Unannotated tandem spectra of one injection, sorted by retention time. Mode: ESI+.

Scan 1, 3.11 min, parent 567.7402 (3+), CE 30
133.0853 : 100
147.1001 : 49
160.3221 : 40
265.4369 : 46
267.0027 : 45
297.4760 : 55
329.0490 : 49
402.9452 : 58
425.4843 : 54
546.3472 : 55
648.9084 : 70
694.8857 : 61

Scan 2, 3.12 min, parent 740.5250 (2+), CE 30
103.0748 : 54
115.9713 : 31
127.8293 : 31
133.0862 : 100
143.6324 : 34
145.1221 : 54
147.1018 : 65
159.1377 : 84
177.1133 : 35
177.7206 : 28
191.1274 : 48
369.9194 : 37
581.7711 : 33
768.5392 : 37

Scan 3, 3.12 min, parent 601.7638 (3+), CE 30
127.1273 : 22
131.1057 : 25
133.0850 : 100
141.9225 : 23
145.1219 : 58
147.1008 : 86
159.1361 : 40
177.1104 : 30
189.1473 : 28
191.1272 : 51
252.4143 : 29
390.3172 : 39
395.1898 : 42
483.4457 : 36
512.0875 : 37
543.7984 : 45
599.9379 : 38
1466.0416 : 54

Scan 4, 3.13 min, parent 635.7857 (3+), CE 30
133.0853 : 100
145.1219 : 69
147.1010 : 61
155.4746 : 40
159.1385 : 56
177.1125 : 51
191.1266 : 43
195.2321 : 42
195.9751 : 49
232.4794 : 44
272.2799 : 58
368.5883 : 63
422.2337 : 60
447.3486 : 64
557.3591 : 71
587.9131 : 62
1785.4048 : 77

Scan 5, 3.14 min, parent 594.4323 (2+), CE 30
87.0439 : 20
89.0596 : 100
92.0107 : 45
101.0960 : 21
103.0752 : 35
115.1112 : 17
133.0853 : 50
138.1676 : 17
143.6011 : 15
147.1015 : 20
158.7219 : 15
162.8315 : 16
191.1284 : 16
484.5655 : 16
829.3959 : 17

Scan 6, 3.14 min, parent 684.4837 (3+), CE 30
147.1010 : 100
166.0762 : 60
174.9053 : 59
273.0342 : 85
275.7991 : 94
405.1750 : 90
491.1675 : 81
521.8464 : 99
555.8052 : 83

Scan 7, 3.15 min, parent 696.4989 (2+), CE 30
103.0753 : 100
133.0853 : 60
145.1219 : 60
147.1016 : 59
158.8144 : 36
159.1378 : 54
261.1381 : 33
399.9057 : 37
484.2010 : 48
864.2215 : 46
1074.5438 : 40
1174.7141 : 45

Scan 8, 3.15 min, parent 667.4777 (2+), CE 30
92.0062 : 63
92.0123 : 61
101.0960 : 35
102.7688 : 28
103.0753 : 66
133.0853 : 100
145.1219 : 41
147.1014 : 36
159.1372 : 84
244.2361 : 29
400.5367 : 30
618.6634 : 33
707.3667 : 31
1093.1230 : 34

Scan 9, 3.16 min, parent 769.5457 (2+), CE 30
126.7294 : 38
131.1061 : 44
133.0852 : 79
141.9013 : 38
141.9107 : 41
147.1003 : 48
159.1376 : 100
325.2087 : 48
539.9948 : 46
608.2609 : 41
1148.1392 : 48
1276.7738 : 53

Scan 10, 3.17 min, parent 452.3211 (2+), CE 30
85.6004 : 13
89.0593 : 76
92.0066 : 27
92.0125 : 21
107.0704 : 17
145.1222 : 73
155.0696 : 77
163.1322 : 100
173.0805 : 17
215.0666 : 13
217.1062 : 33
255.1590 : 26
261.1326 : 20
317.1956 : 61
327.5689 : 15
355.6466 : 14
555.0211 : 16
789.4652 : 15

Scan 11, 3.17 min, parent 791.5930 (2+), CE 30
112.7273 : 26
117.0906 : 100
118.4722 : 28
133.0852 : 64
145.1217 : 39
147.1011 : 93
149.4120 : 30
159.1378 : 35
175.1326 : 52
304.3363 : 48
327.1214 : 47
734.3810 : 54
1314.0288 : 59

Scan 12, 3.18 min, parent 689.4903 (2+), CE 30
99.0473 : 32
103.0747 : 48
117.0919 : 43
133.0853 : 100
159.1376 : 69
175.1120 : 33
191.1264 : 34
220.9553 : 32
233.4981 : 35
1006.7125 : 38
1050.8245 : 37

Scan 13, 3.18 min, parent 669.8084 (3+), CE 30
150.6399 : 44
170.2108 : 43
172.9583 : 46
200.8862 : 55
261.6055 : 56
289.9715 : 62
349.0779 : 63
447.0289 : 78
648.5668 : 84
743.0071 : 76
1449.5857 : 90
1720.4453 : 98
1787.2999 : 100

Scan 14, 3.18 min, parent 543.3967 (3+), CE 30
133.0849 : 78
198.1463 : 48
201.0805 : 54
347.0793 : 64
1354.3269 : 92
1444.2665 : 100

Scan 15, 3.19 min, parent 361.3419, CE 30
71.0855 : 88
82.9743 : 88
92.0087 : 100
157.9957 : 77
209.1409 : 74
220.0356 : 85
225.7409 : 74
245.2254 : 92
298.2731 : 99
299.2579 : 100

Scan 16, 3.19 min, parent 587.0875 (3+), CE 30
133.0852 : 90
145.1216 : 63
147.1002 : 100
159.1370 : 85
161.1159 : 43
191.1263 : 62
355.2531 : 57
606.6993 : 67
818.0005 : 78
1348.7184 : 73

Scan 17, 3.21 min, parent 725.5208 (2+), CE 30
101.0598 : 71
103.0753 : 100
133.0860 : 64
138.3957 : 75
152.1921 : 60
159.1379 : 91
259.0868 : 64
350.9146 : 62
482.7095 : 72
606.6568 : 83
1194.0715 : 81

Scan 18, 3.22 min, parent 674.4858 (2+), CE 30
101.0954 : 32
102.8023 : 25
103.0752 : 73
117.0907 : 65
133.0854 : 100
145.1226 : 48
147.1017 : 31
159.1370 : 52
176.3379 : 26
189.1492 : 28
216.2593 : 30
233.2692 : 31
263.1854 : 32
434.1596 : 34
667.5334 : 41
696.5529 : 30
753.1346 : 33
1031.6743 : 34

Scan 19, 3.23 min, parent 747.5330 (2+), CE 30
103.0756 : 100
133.0853 : 95
146.9723 : 53
147.0858 : 63
159.1379 : 97
159.5901 : 52
216.3859 : 52
295.5994 : 58
749.1524 : 58
853.7984 : 57
1066.1465 : 63
1116.1495 : 68
1269.6129 : 72
1303.8867 : 84

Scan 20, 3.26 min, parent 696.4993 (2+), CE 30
103.0748 : 67
133.0859 : 69
145.1216 : 100
147.1002 : 48
148.4417 : 44
159.1379 : 81
172.7953 : 42
187.7281 : 47
260.6864 : 47
301.6753 : 44
439.8554 : 43
543.5468 : 50
576.0498 : 48
902.1834 : 47
1080.6869 : 49
1167.6023 : 70
1179.6204 : 46
1360.6395 : 54

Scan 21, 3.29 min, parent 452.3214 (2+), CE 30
89.0593 : 60
101.0960 : 14
111.0438 : 16
145.1219 : 37
154.6801 : 13
155.0696 : 61
157.0854 : 14
163.1323 : 100
197.5815 : 14
217.1062 : 32
229.6333 : 13
255.1590 : 24
317.1953 : 36
354.2857 : 16
373.7620 : 12
670.0851 : 13
767.8527 : 13
813.2773 : 15

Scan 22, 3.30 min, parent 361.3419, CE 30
55.9734 : 54
69.0700 : 61
92.0090 : 100
95.0860 : 66
120.8567 : 69
164.1679 : 70
281.0915 : 74
291.7946 : 98
298.2731 : 91

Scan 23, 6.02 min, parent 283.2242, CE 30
59.0491 : 8
89.0591 : 11
92.0108 : 12
103.9094 : 8
121.0063 : 8
267.7199 : 10
283.2243 : 100

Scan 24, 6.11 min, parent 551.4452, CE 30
92.0078 : 7
92.9078 : 6
103.1382 : 5
551.4440 : 100

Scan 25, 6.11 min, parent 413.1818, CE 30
124.9520 : 6
283.2239 : 10
301.1411 : 12
367.1765 : 100

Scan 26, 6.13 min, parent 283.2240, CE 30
92.0096 : 3
172.8571 : 2
179.1970 : 2
208.8832 : 2
283.2241 : 100

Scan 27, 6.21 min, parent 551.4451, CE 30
98.0046 : 5
231.8667 : 5
348.8371 : 5
359.3653 : 5
507.7852 : 5
551.4435 : 100

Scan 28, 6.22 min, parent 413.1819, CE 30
124.9523 : 4
189.0161 : 4
283.2239 : 9
301.1413 : 12
367.1771 : 100

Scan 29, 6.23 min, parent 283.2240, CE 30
89.0597 : 5
92.0078 : 5
95.0858 : 4
121.0043 : 5
143.9403 : 4
283.2237 : 100

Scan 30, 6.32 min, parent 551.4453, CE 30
50.7465 : 5
62.8549 : 4
81.9853 : 5
92.8551 : 5
101.4110 : 5
114.4901 : 5
121.5223 : 5
127.1742 : 5
180.4242 : 5
303.6028 : 5
307.0400 : 6
551.4445 : 100

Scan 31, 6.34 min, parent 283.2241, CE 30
65.9680 : 3
67.0281 : 3
89.0594 : 4
102.9530 : 4
170.9440 : 3
283.2240 : 100

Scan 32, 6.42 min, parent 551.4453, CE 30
64.0842 : 4
118.0348 : 5
372.3194 : 5
388.1208 : 6
421.9286 : 5
459.9653 : 6
483.8618 : 6
503.7828 : 5
551.4442 : 100

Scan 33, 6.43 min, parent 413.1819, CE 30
124.9524 : 9
283.2243 : 10
301.1406 : 14
367.1772 : 100

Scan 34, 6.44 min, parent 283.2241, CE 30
89.0594 : 6
276.8740 : 4
283.2238 : 100

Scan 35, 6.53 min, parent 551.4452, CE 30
77.8831 : 5
79.0368 : 5
98.0173 : 6
127.9976 : 6
270.3154 : 6
537.4924 : 6
551.4444 : 100

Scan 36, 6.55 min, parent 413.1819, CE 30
124.9520 : 6
283.2241 : 13
301.1412 : 12
367.1331 : 5
367.1769 : 100

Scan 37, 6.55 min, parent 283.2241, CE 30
72.3653 : 4
93.9007 : 5
102.5692 : 4
139.6339 : 5
264.8679 : 5
283.2241 : 100

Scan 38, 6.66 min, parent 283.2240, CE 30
57.0504 : 5
64.9305 : 6
92.0087 : 9
190.8550 : 6
283.2245 : 100

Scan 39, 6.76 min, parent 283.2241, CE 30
52.0240 : 14
61.0332 : 15
77.9417 : 13
86.0732 : 15
283.2243 : 100

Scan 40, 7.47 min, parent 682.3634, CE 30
92.0090 : 96
260.1526 : 63
267.0043 : 64
288.3069 : 62
317.2986 : 66
525.1819 : 74
581.2445 : 100

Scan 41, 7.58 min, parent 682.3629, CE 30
56.9243 : 9
92.0087 : 42
174.2208 : 16
192.2056 : 12
250.0815 : 15
337.0229 : 28
340.9026 : 13
393.0824 : 37
469.1176 : 15
525.1796 : 62
581.2421 : 100
637.3021 : 34

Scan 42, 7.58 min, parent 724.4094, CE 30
88.1117 : 100
137.5065 : 4

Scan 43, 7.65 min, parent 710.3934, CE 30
62.0524 : 5
74.0964 : 100
88.0700 : 5
149.0912 : 5

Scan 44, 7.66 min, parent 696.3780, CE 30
60.0809 : 100
92.0110 : 32
120.9547 : 11
416.3704 : 9
694.1745 : 10

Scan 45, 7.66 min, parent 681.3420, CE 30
82.9729 : 76
84.1152 : 83
87.1223 : 82
92.0096 : 91
378.2391 : 99
394.9021 : 87
484.0733 : 100

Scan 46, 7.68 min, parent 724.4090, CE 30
88.1118 : 100

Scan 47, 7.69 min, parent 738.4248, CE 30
102.1275 : 100

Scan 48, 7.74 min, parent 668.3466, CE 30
208.1888 : 19
267.0639 : 20
267.1760 : 21
393.0816 : 26
525.1818 : 52
543.5175 : 24
581.2479 : 100
653.4877 : 22

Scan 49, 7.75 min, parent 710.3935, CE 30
74.0964 : 100
92.0094 : 4
394.7556 : 4

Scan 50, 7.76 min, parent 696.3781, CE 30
60.0809 : 100
95.0160 : 6
98.9001 : 8
103.8602 : 6
214.8752 : 8
685.4046 : 8

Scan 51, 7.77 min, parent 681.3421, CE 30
53.8552 : 61
80.6010 : 76
124.6637 : 80
174.1563 : 100

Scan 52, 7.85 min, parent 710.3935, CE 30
74.0963 : 100
92.0078 : 5
94.0002 : 4
129.9834 : 5
201.9240 : 5
212.9822 : 5
493.0197 : 5
493.2288 : 6
558.9302 : 6

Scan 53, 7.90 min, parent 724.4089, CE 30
88.1117 : 100

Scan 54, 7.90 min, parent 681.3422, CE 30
92.0103 : 100
103.0316 : 71
114.9083 : 64
235.0893 : 66
552.4573 : 86

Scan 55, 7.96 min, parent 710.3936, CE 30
60.0755 : 4
74.0963 : 100
92.0080 : 5
92.0124 : 5
102.9511 : 5
198.0064 : 5
232.2961 : 5
296.8973 : 5
446.1616 : 5
483.4689 : 7
635.3242 : 5
662.6456 : 5

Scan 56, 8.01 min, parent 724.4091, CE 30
88.1117 : 100
92.0103 : 6

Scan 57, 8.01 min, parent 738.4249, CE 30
102.1275 : 100

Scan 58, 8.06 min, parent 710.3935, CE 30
74.0961 : 100
91.9149 : 7
92.0082 : 20
92.0137 : 6
235.1684 : 5
363.6564 : 6
511.3680 : 7

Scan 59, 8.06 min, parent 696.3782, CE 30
58.9291 : 11
60.0808 : 100
468.0127 : 14
677.5570 : 16

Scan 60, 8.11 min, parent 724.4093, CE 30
88.1117 : 100

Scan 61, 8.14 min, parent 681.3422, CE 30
57.9841 : 62
92.0095 : 99
113.8757 : 72
292.1946 : 82
336.9089 : 84
632.1814 : 100

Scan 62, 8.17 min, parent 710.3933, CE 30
74.0963 : 100
92.0093 : 16
192.0406 : 5
255.2906 : 5

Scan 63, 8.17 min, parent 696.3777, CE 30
52.5420 : 12
53.2360 : 11
60.0808 : 100
152.8995 : 14
195.3162 : 17
208.4801 : 13

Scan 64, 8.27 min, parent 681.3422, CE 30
55.2865 : 68
81.5884 : 81
94.5275 : 82
155.2146 : 94
206.9441 : 79
372.3028 : 99
376.9124 : 82
379.4761 : 100

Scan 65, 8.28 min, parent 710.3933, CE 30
59.6455 : 4
60.8633 : 4
74.0962 : 100
88.7167 : 4
89.2763 : 4
92.0107 : 14
135.3970 : 5
149.5058 : 4
218.3841 : 5

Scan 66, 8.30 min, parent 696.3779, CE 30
60.0809 : 100
67.0645 : 9
92.0095 : 14
150.1352 : 9
222.1105 : 12
244.1351 : 11
320.8068 : 10
640.9505 : 11

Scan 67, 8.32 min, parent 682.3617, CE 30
57.0700 : 10
64.8976 : 5
65.9938 : 5
89.9534 : 5
92.0090 : 7
103.0419 : 5
147.1155 : 6
278.7154 : 7
337.0236 : 31
393.0846 : 26
469.1137 : 14
525.1771 : 50
581.2399 : 100
637.3054 : 37

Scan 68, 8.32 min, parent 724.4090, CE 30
88.1117 : 100

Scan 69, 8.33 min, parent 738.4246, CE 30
102.1275 : 100

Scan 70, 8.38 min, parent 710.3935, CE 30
74.0963 : 100
92.0071 : 7
172.8250 : 5
638.5568 : 5

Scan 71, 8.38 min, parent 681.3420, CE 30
68.9344 : 56
85.9881 : 65
92.0110 : 100
165.1962 : 65
214.9156 : 71
266.1763 : 73
476.0410 : 70
521.5310 : 81
528.4510 : 75

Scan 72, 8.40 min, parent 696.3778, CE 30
59.0604 : 11
60.0809 : 100
174.1194 : 12
372.0269 : 11

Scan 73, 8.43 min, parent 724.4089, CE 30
88.1117 : 100

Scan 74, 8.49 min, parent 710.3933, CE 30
74.0964 : 100
92.0069 : 7
92.0131 : 8
236.7403 : 4
256.0628 : 4
376.1814 : 5
614.7084 : 4

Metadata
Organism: Mus musculus
MS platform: Thermo Q Exactive Orbitrap
Preparation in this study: Modified Folch extraction (methanol/chloroform/water 5:5:2) with internal standards; UHPLC on Accucore C30 column, Q Exactive Orbitrap, positive mode, full MS 200-2000 m/z with data-dependent MS2.
Run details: dose: 100 uM; cobalamin: 500 nM; treatment: iso-FA 16:0[D7] tracer; time: 96 h; genotype: Bckdha knockout; strain: 3T3-L1; material: differentiated adipocytes (cultured cells)
Project: Quantifying acyl-chain diversity in isobaric compound lipids containing monomethyl branched-chain fatty acids
Accession: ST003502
